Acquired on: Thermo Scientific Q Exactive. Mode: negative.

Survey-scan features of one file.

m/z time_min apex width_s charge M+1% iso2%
961.548 5.84 9.6e5 6 2 145 -
715.540 5.84 7.8e5 6 - - -
140.998 5.84 7.4e5 6 - - -
469.355 5.84 7.3e5 12 - - -
551.447 5.84 4.3e5 10 - - -
141.068 5.84 4.2e5 5 - - -
537.016 5.84 4.0e5 7 - - -
550.621 5.84 3.8e5 7 - - -
838.042 5.85 3.1e6 6 1 18 -
756.040 5.85 2.8e6 8 2 55 -
727.019 5.85 6.4e5 15 - - -
932.025 5.85 4.4e5 6 - - -
633.035 5.86 4.6e7 10 1 16 4
715.038 5.86 3.2e7 10 1 18 5
797.041 5.86 1.8e7 8 1 19 5
879.044 5.86 9.7e6 7 1 24 6
961.046 5.86 4.9e6 8 1 28 7
797.543 5.86 1.7e6 6 1 10 -
838.544 5.86 1.5e6 8 - - -
468.706 5.86 6.3e5 7 - - -
850.023 5.86 5.5e5 13 2 55 -
455.013 5.86 5.4e5 9 - - -
140.999 5.86 4.8e5 7 - - -
308.031 5.86 3.9e5 14 - - -
143.023 5.87 7.6e5 17 - - -
891.024 5.87 4.5e5 14 - - -
141.035 5.88 8.2e5 8 - - -
645.016 5.88 5.3e5 9 - - -
305.194 5.89 2.0e6 15 - - -
223.127 5.89 1.7e6 14 - - -
224.023 5.91 1.2e7 17 1 17 -
686.017 5.91 6.3e5 17 - - -
141.017 5.92 8.7e8 22 1 4 1
821.002 5.93 6.8e5 17 - - -
903.005 5.93 6.7e5 19 - - -
304.850 5.94 1.3e6 7 - - -
222.912 5.94 1.3e6 7 - - -
386.779 5.94 8.0e5 7 - - -
468.700 5.94 4.0e5 7 - - -
141.072 5.95 1.7e6 4 - - -
282.057 5.95 9.2e5 15 - - -
364.060 5.95 8.3e5 15 - - -
768.020 5.95 6.3e5 15 - - -
809.021 5.95 5.8e5 15 1 26 -
656.996 5.96 1.2e6 17 1 21 -
119.017 5.96 5.8e5 4 - - -
144.024 5.96 4.1e5 12 - - -
140.999 5.98 7.9e5 9 - - -
985.007 5.98 4.9e5 12 - - -
200.054 5.99 4.8e6 16 1 8 -
427.018 5.99 1.4e6 21 1 14 -
116.973 5.99 1.4e6 8 - - -
140.993 5.99 3.8e5 3 - - -
345.015 6.00 2.7e6 14 - - -
574.993 6.00 9.9e5 20 - - -
739.000 6.00 9.6e5 18 1 22 -
446.063 6.00 6.1e5 16 1 11 -
509.021 6.01 8.5e5 20 1 13 -
410.987 6.01 7.3e5 16 - - -
141.071 6.02 8.9e6 6 - - -
119.017 6.02 9.4e5 3 - - -
143.991 6.03 1.4e6 7 - - -
222.914 6.03 1.0e6 6 - - -
304.854 6.03 8.8e5 6 1 7 -
138.988 6.03 4.6e5 28 - - -
140.963 6.04 9.0e6 4 1 5 1
263.012 6.04 1.9e6 16 - - -
492.990 6.04 6.6e5 15 - - -
99.006 6.04 6.5e5 7 - - -
389.291 6.04 5.4e5 32 - - -
156.028 6.06 4.0e5 6 - - -
181.009 6.07 1.2e6 14 - - -
99.006 6.07 8.3e5 3 - - -
304.854 6.07 4.6e5 5 - - -
140.964 6.08 7.0e6 3 - - -
222.912 6.09 5.4e5 7 - - -
305.191 6.09 5.2e5 7 - - -
89.024 6.10 7.0e5 11 - - -
116.072 6.11 4.2e5 8 - - -
99.006 6.12 8.0e5 6 - - -
74.024 6.12 6.1e5 5 - - -
299.006 6.12 4.5e5 29 1 13 -
417.322 6.12 3.8e5 55 - - -
126.905 6.13 5.6e5 5 - - -
141.071 6.15 7.1e6 7 - - -
119.017 6.15 2.2e6 9 1 3 3
179.038 6.15 1.5e6 9 1 6 4
143.991 6.16 3.6e6 7 1 2 -
118.051 6.16 3.0e6 18 1 5 -
156.028 6.16 1.0e6 7 - - -
227.065 6.16 9.3e5 4 1 5 -
203.028 6.17 1.1e6 3 1 6 -
103.957 6.17 5.1e5 5 - - -
114.936 6.17 4.1e5 5 - - -
147.946 6.20 1.8e6 33 1 4 45
103.957 6.20 5.6e5 29 - - -
126.905 6.22 1.3e6 6 - - -
156.991 6.23 2.0e6 29 1 4 -
114.936 6.23 6.5e5 3 - - -
146.966 6.24 7.3e6 7 - - -
125.899 6.24 9.3e5 4 - - -
74.024 6.24 9.2e5 16 - - -
127.997 6.24 4.2e5 7 - - -
116.072 6.26 4.0e5 83 - - -
86.000 6.27 1.2e6 69 - - -
105.017 6.27 1.2e6 19 - - -
140.963 6.28 1.7e6 7 - - -
104.021 6.28 5.7e5 19 - - -
134.866 6.28 5.3e5 5 - - -
130.087 6.29 7.4e5 112 - - -
116.929 6.29 4.4e5 16 - - -
140.964 6.33 1.1e6 2 - - -
117.019 6.33 8.4e5 13 1 4 -
141.071 6.34 1.2e6 3 - - -
160.935 6.35 4.4e5 14 - - -
129.056 6.36 5.8e5 207 - - -
140.963 6.38 1.1e6 2 - - -
140.964 6.39 9.5e5 4 - - -
145.062 6.40 5.2e6 17 1 6 2
217.003 6.41 3.2e6 25 1 7 1
195.051 6.41 2.5e6 10 1 7 1
141.071 6.41 1.0e6 6 - - -
201.025 6.42 1.2e6 25 - - -
145.051 6.43 4.7e5 12 - - -
87.009 6.43 4.7e5 162 - - -
148.906 6.44 4.1e5 80 - - -
146.908 6.45 9.5e5 79 - - -
171.958 6.45 8.6e5 73 - - -
173.956 6.45 3.8e5 73 - - -
134.866 6.46 4.0e6 11 - - -
180.923 6.46 9.0e5 13 - - -
132.868 6.47 4.0e6 15 - - -
155.874 6.47 9.9e5 10 - - -
136.863 6.47 9.8e5 12 - - -
186.038 6.47 3.7e5 20 - - -
75.008 6.48 1.1e6 58 - - -
145.014 6.49 1.8e6 4 - - -
114.936 6.50 9.3e5 16 - - -
140.963 6.50 7.3e5 4 1 4 -
103.004 6.51 4.5e5 9 - - -
104.035 6.53 3.0e6 24 1 3 -
140.964 6.53 4.8e5 2 - - -
145.014 6.58 9.6e6 6 1 6 1
101.024 6.58 2.2e6 7 1 4 -
114.936 6.63 1.0e6 9 1 4 -
140.963 6.64 4.9e5 10 - - -
114.936 6.69 1.1e6 2 - - -
141.070 6.70 5.0e5 5 1 5 -
116.935 6.71 4.8e5 154 - - -
115.004 6.72 3.9e6 7 1 4 1
71.014 6.72 4.0e5 8 - - -
140.964 6.74 4.4e5 6 - - -
133.014 6.75 1.8e7 17 1 4 1
165.019 6.75 3.9e5 21 - - -
127.897 6.76 1.7e6 82 1 1 -
114.936 6.76 1.0e6 61 - - -
316.117 6.78 1.5e6 15 1 10 2
242.080 6.78 5.8e5 15 - - -
141.071 6.81 4.7e5 9 - - -
131.083 6.83 4.6e5 18 1 7 -
140.963 6.83 4.5e5 6 - - -
174.088 6.84 3.8e5 17 - - -
123.902 6.86 1.1e7 81 1 1 76
221.800 6.86 4.4e5 55 - - -
212.835 6.86 4.0e5 65 - - -
131.035 6.86 3.8e5 50 1 8 -
223.798 6.87 5.7e5 25 - - -
140.963 6.90 4.3e5 2 - - -
251.071 6.91 1.4e6 7 1 9 4
105.017 6.92 4.8e5 117 - - -
141.071 6.92 4.4e5 7 - - -
214.049 7.05 1.9e6 18 1 6 1
188.056 7.08 3.1e6 7 1 8 1
161.045 7.10 4.0e5 46 - - -
140.963 7.13 4.1e5 3 - - -
401.130 7.14 8.8e5 19 - - -
179.056 7.17 9.4e5 19 1 7 -
239.077 7.18 6.4e5 19 1 7 -
117.019 7.19 6.7e6 8 1 5 1
73.029 7.20 8.1e5 52 - - -
141.071 7.20 3.8e5 4 - - -
147.030 7.25 9.0e5 11 1 6 -
140.964 7.25 3.7e5 5 - - -
140.963 7.30 3.8e5 7 - - -
141.071 7.33 4.0e5 10 - - -
103.004 7.41 7.7e5 66 - - -
141.070 7.41 3.7e5 2 - - -
140.963 7.45 3.8e5 8 - - -
146.046 7.48 1.5e7 11 1 0 1
128.035 7.48 1.7e6 12 - - -
102.056 7.49 1.8e6 12 1 5 -
147.049 7.49 8.3e5 11 1 17 -
168.028 7.49 6.1e5 17 1 6 -
98.025 7.52 4.5e6 15 1 5 1
132.965 7.58 4.5e5 4 - - -
133.064 7.58 3.8e5 3 - - -
132.966 7.59 4.6e5 8 - - -
306.077 7.60 9.8e6 17 1 11 4
328.058 7.61 8.9e5 17 1 10 -
133.014 7.62 4.6e7 15 1 5 1
